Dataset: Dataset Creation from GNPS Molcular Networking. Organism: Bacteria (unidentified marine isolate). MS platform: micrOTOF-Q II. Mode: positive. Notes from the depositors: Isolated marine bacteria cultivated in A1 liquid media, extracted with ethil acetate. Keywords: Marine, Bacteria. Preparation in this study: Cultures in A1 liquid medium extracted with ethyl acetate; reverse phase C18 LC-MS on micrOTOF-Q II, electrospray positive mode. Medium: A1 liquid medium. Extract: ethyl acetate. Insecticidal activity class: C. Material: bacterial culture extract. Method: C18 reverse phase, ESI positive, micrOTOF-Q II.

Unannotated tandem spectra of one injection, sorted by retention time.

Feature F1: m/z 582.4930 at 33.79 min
Major, > 20 %: 301.271,582.490
Moderate, 5–20 %: 302.274,359.312
Minor, ≤ 5 %: 111.114,319.291,360.320,417.352

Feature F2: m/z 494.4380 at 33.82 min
Major, > 20 %: 117.085,285.274,286.268,343.318,419.358,477.410,492.456
Moderate, 5–20 %: 103.066,103.131,108.059,111.113,130.156,283.221,287.274,343.162,344.312,363.169,449.244,457.260,461.401,477.250,482.316

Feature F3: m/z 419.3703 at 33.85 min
Major, > 20 %: 103.070,107.047,225.110,289.104,299.257,305.236,318.290,365.295,385.314,400.342,417.196
Moderate, 5–20 %: 103.015,208.178,344.384,400.006,406.123

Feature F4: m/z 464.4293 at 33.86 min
Major, > 20 %: 130.149,271.253,301.240,329.308,330.314,336.236,350.357,355.077,368.337,421.390,422.063,429.357,447.383,462.406,464.428
Moderate, 5–20 %: 270.107,287.261,321.155,333.098,352.322,447.195,461.310

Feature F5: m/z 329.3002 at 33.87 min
Major, > 20 %: 116.980,286.126,313.264,325.315,326.026,327.354

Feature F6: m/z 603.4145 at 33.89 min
Major, > 20 %: 603.421
Moderate, 5–20 %: 601.456
Minor, ≤ 5 %: 105.023,119.084,228.829,273.716,309.197,327.188,338.137,341.800,376.308,381.312,392.221,407.107,419.344,438.342,450.334,485.391,531.172,587.412,600.111,600.481

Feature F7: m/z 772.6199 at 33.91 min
Major, > 20 %: 101.055,109.103,111.106,114.123,135.100,177.102,271.173,283.261,300.228,303.273,322.250,325.258,357.744,373.257,389.325,451.370,473.079,487.249,581.454,625.505,689.481,755.581

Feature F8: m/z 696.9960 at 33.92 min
Major, > 20 %: 115.068,117.088,130.153,273.184,291.213,309.187,311.293,313.194,349.258,353.271,358.262,371.237,415.263,447.294,465.339,683.529,694.444,695.489
Moderate, 5–20 %: 101.048,253.181,331.217,445.281

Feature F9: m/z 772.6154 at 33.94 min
Major, > 20 %: 772.609
Minor, ≤ 5 %: 273.254,277.711,279.215,284.212,293.206,296.231,299.292,301.258,307.277,314.722,321.739,328.747,346.161,384.149,451.365,520.713,648.409,706.448,755.561,756.569,765.790

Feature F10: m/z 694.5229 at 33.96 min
Major, > 20 %: 115.074,117.103,130.158,273.195,273.927,283.298,291.220,302.701,309.226,311.292,329.759,331.214,349.259,371.241,407.296,424.334,465.343,466.349,495.252,523.386,621.400,692.487

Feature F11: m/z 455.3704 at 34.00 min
Major, > 20 %: 455.369
Moderate, 5–20 %: 453.353
Minor, ≤ 5 %: 102.122,121.056,185.061,324.001,341.206,363.338,371.167,437.136,441.228,452.317,452.848

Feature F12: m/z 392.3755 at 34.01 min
Major, > 20 %: 97.098,111.132,285.275,286.276,304.130,343.305,344.319,345.813
Moderate, 5–20 %: 127.145,133.108,149.013,312.096,343.146

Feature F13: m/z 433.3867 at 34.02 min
Major, > 20 %: 95.082,198.135,271.268,276.202,283.261,285.264,322.241,329.306,346.279,361.307,370.243,389.806,415.246,420.175,431.331
Moderate, 5–20 %: 103.094,347.251,431.784

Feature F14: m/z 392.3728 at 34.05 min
Major, > 20 %: 111.109,285.277,343.317,344.318,375.343
Moderate, 5–20 %: 97.097,102.124,103.068,117.099,131.105,132.117,139.151,147.096,284.989,285.740,286.343,330.228,337.315,343.819,376.347,377.337

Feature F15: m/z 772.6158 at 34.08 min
Major, > 20 %: 772.617
Moderate, 5–20 %: 301.260
Minor, ≤ 5 %: 101.050,133.077,291.210,306.738,307.176,311.292,337.219,351.212,370.799,385.807,399.354,408.296,453.410,467.359,489.330,529.910,547.337,621.494,679.229,756.557

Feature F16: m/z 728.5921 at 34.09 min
Major, > 20 %: 685.430,728.584
Moderate, 5–20 %: 301.273,686.428,711.560,726.458
Minor, ≤ 5 %: 270.701,277.703,299.288,305.675,322.233,336.742,341.218,343.310,345.291,369.288,387.355,447.353,453.821,605.371,687.411,712.544

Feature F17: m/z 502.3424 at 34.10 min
Major, > 20 %: 499.389,500.396
Moderate, 5–20 %: 130.154,446.274,447.281

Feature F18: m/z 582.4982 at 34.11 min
Major, > 20 %: 329.304,582.491
Moderate, 5–20 %: 285.274,301.270,330.307
Minor, ≤ 5 %: 111.114,117.088,279.173,286.284,331.311,417.351,435.365,436.365,475.393,565.462

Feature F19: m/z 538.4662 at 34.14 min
Major, > 20 %: 315.289,538.463
Moderate, 5–20 %: 131.100,316.291,373.335,522.432
Minor, ≤ 5 %: 327.262

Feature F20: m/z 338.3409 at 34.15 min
Major, > 20 %: 321.319,338.344
Moderate, 5–20 %: 95.085,97.098,109.105,303.304,322.321
Minor, ≤ 5 %: 96.088,100.072,111.089,112.132,114.097,123.142,128.107,135.119,139.107,160.803,265.251,268.270,282.277,304.309,310.810

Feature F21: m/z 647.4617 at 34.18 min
Major, > 20 %: 645.486,647.456
Moderate, 5–20 %: 291.112,347.173,403.240
Minor, ≤ 5 %: 105.068,273.103,292.133,329.163,332.143,348.174,385.252,441.293,591.390,592.404

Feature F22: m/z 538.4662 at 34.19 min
Major, > 20 %: 315.288,538.463
Moderate, 5–20 %: 131.104,257.239,316.288,333.302,373.334

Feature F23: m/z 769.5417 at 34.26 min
Major, > 20 %: 131.061,270.698,295.685,302.200,347.740,350.150,353.248,358.756,371.217,377.222,425.288,430.243,443.835,649.526,654.010,657.372,685.430,688.383,740.017,760.986,762.324,769.538

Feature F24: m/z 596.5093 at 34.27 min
Major, > 20 %: 101.063,103.067,175.144,258.255,259.279,271.269,286.279,291.210,292.203,300.273,308.139,311.332,329.309,342.343,347.318,387.348,388.347,520.343,579.476,580.480,581.505,594.545

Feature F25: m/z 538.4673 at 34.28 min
Major, > 20 %: 315.289,538.466
Moderate, 5–20 %: 131.105,257.246,285.276,316.292,373.330
Minor, ≤ 5 %: 286.280,329.302,431.369

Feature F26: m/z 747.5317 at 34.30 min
Major, > 20 %: 709.378,710.390
Moderate, 5–20 %: 631.433,693.342,711.375,734.370,739.510,745.530
Minor, ≤ 5 %: 385.356,386.362,653.329,736.353

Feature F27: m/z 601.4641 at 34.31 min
Major, > 20 %: 601.463
Minor, ≤ 5 %: 97.068,287.145,291.204,300.138,301.281,307.089,319.237,324.121,337.279,407.315,415.257,416.252,429.266,469.321,488.328,501.341,524.430,567.469,584.437,598.577,599.475

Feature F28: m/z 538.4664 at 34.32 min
Major, > 20 %: 285.277,315.287,538.464
Moderate, 5–20 %: 131.103,286.280,316.293,329.300,373.333
Minor, ≤ 5 %: 257.241,330.315,391.340,431.369,449.385,521.435

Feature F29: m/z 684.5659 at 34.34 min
Major, > 20 %: 684.559
Moderate, 5–20 %: 301.267,384.141,664.447,665.463
Minor, ≤ 5 %: 100.073,291.197,294.196,328.085,345.298,363.303,371.203,385.139,439.202,440.213,493.403,495.276,496.399,533.409,552.341,609.399,682.524

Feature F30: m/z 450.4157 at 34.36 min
Major, > 20 %: 111.112,117.093,119.114,125.125,183.207,299.296,300.304,365.299,433.397,448.416,450.416
Moderate, 5–20 %: 115.067,298.280,300.788,342.958,347.075,366.345,371.150,434.352,446.160
